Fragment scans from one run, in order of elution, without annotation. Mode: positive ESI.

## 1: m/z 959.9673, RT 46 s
    959.9684 999
    958.0029 295
    615.1977 224
    496.3408 162
    447.9384 130
    441.1746 125
    921.9578 104
    643.1940 102
    518.9900 89
    825.9869 89
    886.7513 89
    341.8809 78
    713.9852 70

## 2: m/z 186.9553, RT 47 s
    181.9520 999
    146.0607 702
    170.0559 353
    118.9673 328
    174.8992 297
    169.0896 271
    116.0704 266
    175.1171 266
    184.0990 261
    170.0111 256
    185.0480 230
    173.1191 205

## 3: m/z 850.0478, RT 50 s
    808.0006 999
    850.0438 275
    809.0135 178
    675.9783 129
    543.9706 74
    695.9943 72
    523.9469 67
    245.9338 64
    251.9071 63
    676.9969 61
    311.1673 59
    461.0071 57
    391.9218 51
    431.9359 51
    808.1758 50
    199.0974 49
    291.0922 49
    551.9957 44
    330.9584 37
    248.9107 36
    299.9265 36
    518.9247 36

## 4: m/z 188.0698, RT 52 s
    188.0682 999
    143.1190 231
    146.0618 173
    132.1035 108
    87.0963 97
    95.0846 66
    145.0762 57
    171.0572 48
    147.0623 47
    142.0897 45
    144.0748 44
    171.1121 36
    143.0793 33
    181.9530 33

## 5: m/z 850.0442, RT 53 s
    808.0062 999
    850.0516 488
    675.9825 159
    809.0064 145
    543.9576 102
    319.9372 82
    808.1337 61
    526.0063 56
    267.9359 54
    431.9509 54
    288.0187 51
    391.9460 51
    410.2217 51
    166.0232 50
    449.9577 44
    245.9077 43
    491.9635 42
    337.9472 41
    340.9202 40
    256.9619 38
    676.9821 36
    765.9123 36

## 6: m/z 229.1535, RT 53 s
    229.1516 999
    183.1125 282
    204.9693 118
    139.1188 110
    116.0667 104
    103.0767 96
    146.9585 93
    145.1214 83
    143.0352 79
    114.1389 66
    223.1050 61

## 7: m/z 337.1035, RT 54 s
    337.1002 999
    313.1451 217
    237.0627 184
    188.0648 149
    291.1985 131
    314.1553 122
    291.0844 119
    277.1194 113
    176.1072 104
    220.0630 101
    325.2120 98
    297.1775 95

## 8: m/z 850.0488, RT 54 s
    808.0070 999
    850.0391 346
    675.9749 213
    808.9880 211
    451.9396 79
    656.9672 65
    319.9370 58
    655.9783 53
    321.9308 52
    287.9987 51
    563.9668 51
    471.9624 49
    248.9230 48
    281.9673 47
    432.9313 47
    258.9648 46
    503.9533 46
    706.0366 44
    456.9514 41
    676.9886 40
    538.9685 39
    543.9694 39

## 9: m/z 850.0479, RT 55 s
    808.0020 999
    850.0443 469
    809.0027 197
    675.9819 145
    810.0070 125
    359.9449 74
    563.9623 73
    245.9317 61
    431.9406 56
    230.9318 54
    451.9507 54
    301.1281 47
    441.9855 44
    246.9244 43
    243.9428 41
    318.9139 41
    329.3981 39
    635.9817 39
    429.9565 38
    236.9533 37
    543.9402 35
    321.9272 34

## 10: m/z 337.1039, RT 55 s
    337.1078 999
    331.2207 128
    277.2051 115
    275.1995 111
    281.0974 87
    335.1223 84
    238.1439 78
    291.1603 77
    335.2108 75
    329.2137 69
    313.2194 65
    193.0823 63
    214.0857 61
    279.1922 61
    259.1112 52
    319.1725 51
    314.2026 39

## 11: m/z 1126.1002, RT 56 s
    205.0956 999
    188.0700 502
    922.0051 265
    206.0980 154
    189.0731 69
    923.0020 63
    790.1824 33
    790.0184 32
    255.0793 26
    203.1339 25
    564.9662 24

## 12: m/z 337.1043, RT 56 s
    337.1074 999
    335.1859 104
    236.0460 102
    84.0264 94
    153.1283 81
    317.1700 56
    309.1015 19

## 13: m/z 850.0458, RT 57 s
    808.0003 999
    850.0453 275
    809.0057 109
    675.9763 107
    563.9761 59
    359.9463 54
    286.0067 47
    431.9406 45
    328.1467 44
    516.9260 44
    655.9656 44
    246.9262 42
    583.9744 41
    564.9609 39
    655.2872 39
    227.9270 38
    543.9621 38
    297.9275 38
    274.9677 37
    346.9829 37
    471.9444 36
    543.9209 35

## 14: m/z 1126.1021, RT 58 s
    205.0965 999
    188.0702 487
    922.0045 331
    206.0991 263
    189.0735 158
    190.0702 53
    203.1532 31
    233.0958 30
    188.1374 28
    203.1328 27
    159.0896 25
    924.0200 25
    207.0979 22
    1005.9470 22
    341.9270 21

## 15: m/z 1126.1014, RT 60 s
    205.0957 999
    188.0706 390
    922.0050 248
    206.0996 94
    189.0717 64
    159.0888 55
    207.0997 46
    790.9918 43
    146.0619 40
    721.4415 33
    923.0005 28
    1040.7856 28
    804.2741 27
    678.0017 27
    203.1420 26
    457.1509 22
    635.9788 22
    452.9521 21

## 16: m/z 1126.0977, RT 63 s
    205.0959 999
    188.0672 364
    922.0143 357
    206.1006 136
    189.0700 110
    146.0608 52
    159.0931 44
    677.9847 42
    437.1974 42
    922.0969 41
    923.0062 34
    790.0242 29
    416.0925 25
    316.1443 24
    925.0021 22
    207.0975 21
    454.9126 21
    562.9655 21
    564.9561 21
    677.3633 21

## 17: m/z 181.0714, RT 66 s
    181.0714 999
    111.9719 115
    138.0678 112
    97.9937 110
    121.1007 104
    159.9724 104
    169.1065 92
    118.0622 90
    157.9708 87
    158.9734 77

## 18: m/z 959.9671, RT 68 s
    959.9609 999
    957.9943 258
    299.0359 189
    517.1285 185
    426.8682 166
    931.9483 163
    326.1054 148
    227.0771 122
    330.9605 79
    872.0311 50

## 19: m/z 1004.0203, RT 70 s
    943.9991 999
    945.0144 233
    339.2493 124
    227.0791 102
    350.9622 91
    535.4136 82
    644.0255 82
    158.0835 81
    721.2139 81
    508.3667 65
    670.6570 65
    536.3380 61
    432.9299 60
    489.8920 51
    553.7440 49
    885.9893 47
    982.8687 44
    750.5355 39
    230.1125 32
    296.9314 32
    761.8848 26

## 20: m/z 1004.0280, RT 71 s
    943.9843 999
    945.0287 250
    275.1530 232
    493.1434 230
    944.9542 184
    677.9897 159
    506.3509 126
    666.0513 101
    797.4515 101
    636.8832 98
    1001.6343 96
    578.9337 91
    800.1185 83
    943.8008 81
    329.2043 78
    789.9875 76
    791.3083 73
    946.9836 68
    431.1299 66
    922.0211 53
    922.8790 48
    816.0617 45

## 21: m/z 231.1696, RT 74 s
    231.1666 999
    190.9661 323
    154.1299 267
    144.0116 219
    160.1395 180
    181.9557 180
    173.0415 160
    184.1064 45

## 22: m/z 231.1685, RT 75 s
    231.1657 999
    171.0667 233
    180.0154 212
    184.1040 195
    184.1306 153
    185.1123 127
    154.9882 109
    97.1010 100
    108.0878 94
    167.1243 38

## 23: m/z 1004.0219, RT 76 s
    943.9831 999
    945.0040 214
    682.1698 188
    256.8331 174
    259.0133 174
    731.5266 168
    241.8987 157
    315.1810 154
    509.1055 143
    778.6321 143
    790.0308 131
    175.1196 126
    756.8083 123
    532.9097 120
    311.1647 111
    694.4344 108
    487.3155 100
    535.6660 94
    667.1297 94
    944.9359 94
    843.9827 66
    920.3958 63

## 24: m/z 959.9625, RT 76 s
    959.9679 999
    632.7696 266
    546.5906 239
    957.9712 239
    509.9676 224
    749.9620 193
    351.0987 185
    383.0440 162
    699.2145 162
    677.9775 150
    447.2582 139
    958.0139 135
    368.9225 131
    661.1609 123
    848.8746 120
    936.8434 116
    683.9770 104
    767.0223 104
    573.6425 50

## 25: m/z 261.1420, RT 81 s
    132.1023 999
    244.1670 341
    107.0644 327
    244.1002 313
    130.0424 295
    147.1508 262
    223.0653 221
    243.2342 221
    227.1586 212
    217.0507 175

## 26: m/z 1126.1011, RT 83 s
    205.0964 999
    188.0697 551
    922.0086 286
    206.1004 148
    923.0175 39
    189.0715 35
    159.0899 23

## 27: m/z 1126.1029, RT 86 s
    205.0972 999
    188.0699 457
    922.0074 288
    206.0995 89
    189.0738 55
    923.0085 46
    207.1016 23
    790.0138 22

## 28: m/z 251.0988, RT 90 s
    251.1022 999
    153.0311 179
    169.1233 154
    183.0992 151
    234.0495 99

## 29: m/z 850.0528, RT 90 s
    808.0022 999
    850.0456 462
    809.0041 147
    655.9922 142
    411.9359 107
    408.9565 87
    226.9229 85
    676.9783 77
    647.0850 74
    272.9175 72
    452.9285 72
    696.0101 70
    247.9326 66
    161.0292 65
    359.9556 64
    810.0016 63
    235.9864 61
    232.9277 59
    544.9780 59
    317.2255 57
    283.1897 55
    523.9607 53

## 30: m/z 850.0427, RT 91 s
    808.0014 999
    850.0475 502
    809.0087 121
    675.9787 117
    563.9742 96
    299.9246 72
    472.9655 64
    319.9311 57
    501.0107 56
    500.0421 54
    380.0094 52
    289.0037 50
    248.9339 49
    676.9886 49
    245.9332 48
    411.9614 47
    451.9466 46
    543.9453 45
    284.8710 45
    694.0012 42
    790.0052 42
    574.0151 40

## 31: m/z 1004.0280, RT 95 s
    943.9880 999
    945.0072 329
    761.5916 124
    387.2371 108
    811.0045 105
    736.8442 93
    404.1423 84
    624.8945 84
    628.8251 80
    945.9936 80
    946.6549 80
    683.9307 76
    812.9776 74
    926.7134 70
    470.8590 68
    294.9311 67
    922.0064 65
    565.1088 55
    843.9230 53
    789.9875 51
    873.9089 51

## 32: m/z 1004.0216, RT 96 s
    943.9930 999
    944.9956 191
    267.1198 130
    258.0474 98
    510.4988 84
    948.3772 64
    581.9738 63
    603.4384 61
    878.8504 57
    763.6232 55
    972.4617 48
    830.5006 46
    945.9926 45

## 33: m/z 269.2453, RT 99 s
    229.2152 999
    269.2435 638
    251.2294 305
    211.1976 283
    111.1149 270
    89.0624 239
    191.1773 232
    247.2243 214
    237.2170 201
    123.1075 176
    139.1059 170
    195.1621 170
    235.2105 163
    145.9745 160
    228.1060 154
    219.2076 138
    267.1342 138
    181.0535 119
    253.1315 113
    153.1279 91
    230.2121 72
    209.1792 53

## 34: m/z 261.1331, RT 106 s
    167.1498 999
    259.1076 988
    183.1442 666
    151.1425 540
    220.0797 505
    207.1807 482
    245.1741 356
    200.1994 149

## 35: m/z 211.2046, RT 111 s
    100.0511 999
    194.0860 831
    195.1161 770
    164.9734 638
    109.0992 566

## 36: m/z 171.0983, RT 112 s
    171.0983 999
    153.0925 102

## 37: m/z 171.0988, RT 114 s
    171.1001 999
    95.0492 201

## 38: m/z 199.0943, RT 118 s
    199.0940 999
    143.1035 527
    163.1450 518
    97.9712 481
    181.0775 472
    156.0730 454
    137.1271 409
    151.0329 409
    181.0447 390
    157.9978 354

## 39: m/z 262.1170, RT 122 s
    116.0700 999
    86.0944 970
    114.0887 941
    225.1475 941
    188.0726 927
    156.0737 869
    183.0982 854
    171.0624 811
    115.0850 753
    132.1016 724
    189.0767 681

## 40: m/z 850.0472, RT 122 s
    808.0015 999
    850.0520 271
    808.9883 104
    675.9849 98
    809.0234 98
    175.9831 66
    563.9736 57
    446.4413 52
    186.9582 44
    228.9104 43
    694.0364 40
    299.9388 39
    656.9876 39
    401.9596 39
    268.9478 37
    451.9567 37
    319.8884 36
    544.9697 34
    572.0027 33
    319.9357 32
    353.1216 32
    657.9605 32

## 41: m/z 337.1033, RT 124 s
    337.1029 999
    86.0953 110
    160.0956 89
    285.0680 89
    226.1397 86
    335.2321 86
    293.0484 74
    165.0482 69
    223.1234 66
    305.1320 65
    279.2279 62
    121.0805 57
    305.2121 57
    264.0809 50
    259.2066 48
    311.1831 46
    277.1202 45
    332.7006 20
    252.1101 15

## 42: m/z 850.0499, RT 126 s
    808.0068 999
    850.0523 512
    808.9943 218
    675.9776 162
    563.9644 129
    733.1704 81
    543.9511 77
    225.0035 68
    288.0074 68
    175.9872 66
    391.9249 64
    320.9167 60
    431.9338 60
    247.9472 57
    319.9298 57
    270.9681 52
    368.9813 50
    227.9615 49
    345.0958 49
    501.1432 49
    305.0747 48
    305.1388 48

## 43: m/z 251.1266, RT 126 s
    251.1228 999
    86.0953 154
    130.9752 130
    235.0749 105
    233.0805 103
    169.0770 80
    231.1082 80
    193.0842 66

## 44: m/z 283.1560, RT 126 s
    177.1101 999
    265.2617 730
    111.1137 660
    225.1618 608
    219.0142 500
    265.1429 416
    264.2363 410
    199.1690 359
    234.2325 359
    169.1974 352
    133.0849 339
    167.1378 314
    281.1454 314
    247.2397 307
    97.1016 295
    243.1386 282
    225.2139 243
    261.2354 218
    259.1251 199
    243.0557 160
    181.1406 115
    243.2076 70

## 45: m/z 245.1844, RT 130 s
    85.0703 999
    86.0943 738
    199.1781 640
    180.0172 621
    163.1150 592
    229.1836 592
    185.1297 504
    90.9752 485
    197.1134 291
    243.2880 233

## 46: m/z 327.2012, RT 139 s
    197.1313 999
    325.1670 792
    285.2773 740
    133.0835 681
    283.1815 577
    177.1134 570
    89.0609 496
    173.9954 489
    125.0964 466
    87.0974 437
    179.0438 429
    229.1619 429
    113.0935 414
    99.0434 370
    269.0858 363
    275.0243 363
    283.0540 363
    203.0603 348
    215.1089 333
    231.1095 333
    266.1308 326
    211.1115 318

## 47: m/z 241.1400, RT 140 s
    241.1423 999
    205.2037 238
    207.1397 194
    223.1929 191
    223.1346 177
    193.0929 169
    181.0838 163
    197.1266 160
    172.1363 147
    135.1118 102
    163.1383 94
    121.0972 44
    223.0916 39

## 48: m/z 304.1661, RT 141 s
    304.1683 999
    205.0970 732
    171.1099 453
    159.0915 324
    188.0694 300
    287.1418 236
    172.1222 234
    135.0197 198
    185.1267 176
    199.1650 153
    206.0936 148
    120.0614 143
    116.0753 136
    260.0066 136
    225.1150 131
    245.0839 117
    185.1524 114
    287.0832 114
    132.1060 100
    285.1340 100
    288.1465 100
    286.0979 95

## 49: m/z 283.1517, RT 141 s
    283.1501 999
    265.1382 229
    243.2368 165
    243.1324 143
    163.0734 107
    241.2186 103
    97.1036 102
    190.1007 95
    207.1998 93
    225.2209 93
    271.0981 89
    244.1516 85
    205.1881 83
    219.0834 67
    249.1529 57
    281.1378 42
    108.0447 40
    163.1614 27

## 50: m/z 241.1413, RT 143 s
    241.1442 999
    197.1325 237
    223.1432 213
    205.1911 173
    121.1019 170
    182.0884 165
    163.1582 149
    187.1507 149
    206.1921 149
    165.0787 141
    181.0853 136
    224.1992 136
    167.1382 128
    219.1883 112
    212.0690 104
    193.1470 91
    201.1825 88

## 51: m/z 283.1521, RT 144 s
    283.1490 999
    243.2325 176
    179.1439 138
    281.1353 136
    237.2247 94
    247.1422 87
    227.0334 85
    261.2439 85
    98.0210 81
    162.0642 80
    131.1088 76
    155.0366 74
    259.1233 72
    266.1385 65
    213.1811 64
    191.1816 63
    227.1973 63
    223.0959 61
    265.1334 61
    244.2367 60
    265.1023 60
    99.1145 59

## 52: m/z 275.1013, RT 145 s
    275.0992 999
    202.0845 857
    159.0905 781
    184.0750 226
    231.1101 127
    185.0763 104
    160.0924 93
    258.0751 84
    212.0686 78
    130.0618 76
    203.0891 59
    189.0781 51
    194.0588 44
    188.0700 43
    232.1223 41
    168.0831 40
    240.0636 36
    223.1330 35
    229.0949 33
    241.1311 30
    198.0577 30
    138.0634 22

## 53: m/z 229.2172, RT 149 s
    121.0673 999
    227.1181 863
    123.1133 847
    135.1176 847
    217.0713 832
    206.9815 818
    187.1708 454
    211.0770 394
    176.9310 272

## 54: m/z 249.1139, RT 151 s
    231.1039 999
    140.9930 756
    216.0766 712
    221.1108 704
    120.9901 678
    191.1032 608
    178.1011 574
    111.0818 565
    232.1148 504
    202.0690 487
    204.0740 426
    231.1400 426
    181.0488 330
    189.0903 269
    187.9615 139

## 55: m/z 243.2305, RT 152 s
    243.2338 999
    207.1401 562
    183.1772 307
    101.0590 246
    149.1072 234
    125.0953 221
    161.0616 208
    163.1136 199
    130.0820 182
    216.0326 156
    181.2110 104
    202.9102 82
    225.1015 69

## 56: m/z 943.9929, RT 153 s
    483.1868 999
    943.9861 539
    484.1881 349
    107.0537 60
    574.6094 60
    478.2157 57
    163.0774 52
    431.1295 52
    291.0851 52
    683.2115 44
    442.1238 41
    646.2633 38
    647.2771 35
    718.2325 35
    477.8633 34
    299.0808 32
    344.1564 32
    259.0696 30
    407.1091 30
    243.0539 29
    588.9690 27
    537.3864 26

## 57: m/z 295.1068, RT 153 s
    145.0516 999
    99.0459 590
    167.1424 564
    133.0456 513
    251.0789 506
    197.1490 487
    293.1506 487
    163.0778 460
    259.0830 460
    199.0538 454
    277.2136 422
    103.0374 370
    85.0956 350
    254.0884 318
    277.1428 305
    133.0836 298
    237.1539 298
    256.2313 285
    136.0745 234
    293.1090 208
    204.0759 201
    277.0898 188

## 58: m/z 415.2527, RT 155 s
    415.2498 999
    177.1129 529
    133.0852 425
    327.1986 266
    303.1847 223
    89.0557 212
    99.0402 205
    413.2738 190
    283.1762 182
    120.0771 177
    309.1820 172
    237.1246 170
    250.0816 164
    86.0968 157
    215.1339 154
    263.0591 154
    283.0792 152
    175.0971 142
    221.1332 142
    303.0754 142
    381.1866 142
    201.1217 134

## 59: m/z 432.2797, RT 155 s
    415.2503 999
    159.0791 338
    371.2240 315
    84.0428 304
    416.2494 239
    291.1570 235
    133.0873 232
    212.1074 232
    303.0815 228
    275.2375 224
    127.1087 216
    210.9502 216
    213.1279 216
    227.0871 205
    179.0695 194
    86.0912 186
    271.0742 182
    177.1119 179
    211.1659 175
    413.2426 171
    265.1380 144
    300.1096 133

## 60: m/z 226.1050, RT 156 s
    226.1044 999
    111.0789 178
    201.9832 142
    167.0687 130
    177.0565 100
    127.1105 93
    99.0406 88
    199.0428 84
    121.1021 69

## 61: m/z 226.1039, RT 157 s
    226.1024 999
    209.1489 207
    155.0676 164
    109.1008 143
    207.1484 141
    197.0779 124
    167.1418 121
    195.0648 113
    207.1310 111
    191.1828 107
    151.1086 98
    181.9288 98
    207.2086 94
    153.0887 90
    161.9724 90
    123.1146 72
    209.1902 70
    170.0543 41
    115.0706 30
    184.9676 26

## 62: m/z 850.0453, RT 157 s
    807.9972 999
    850.0481 459
    809.0067 203
    451.9508 124
    501.0023 115
    236.9700 108
    675.9759 87
    655.9580 68
    245.9257 67
    805.3656 67
    429.9586 60
    483.1420 60
    359.9335 57
    452.9662 57
    327.0840 56
    411.9414 56
    621.1680 56
    288.0108 55
    594.2847 55
    676.0244 55
    298.0267 54
    635.9872 53

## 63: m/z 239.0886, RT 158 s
    239.0871 999
    116.1119 118
    151.0342 116
    223.1360 95
    221.1549 84
    133.0985 63
    163.1502 30

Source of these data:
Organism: Homo sapiens
Acquired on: maXis
Preparation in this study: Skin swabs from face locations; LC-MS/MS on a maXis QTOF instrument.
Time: day 14, 84 hours after use
Material: facial skin swab
Treatment: Colgate facial cleanser
Project: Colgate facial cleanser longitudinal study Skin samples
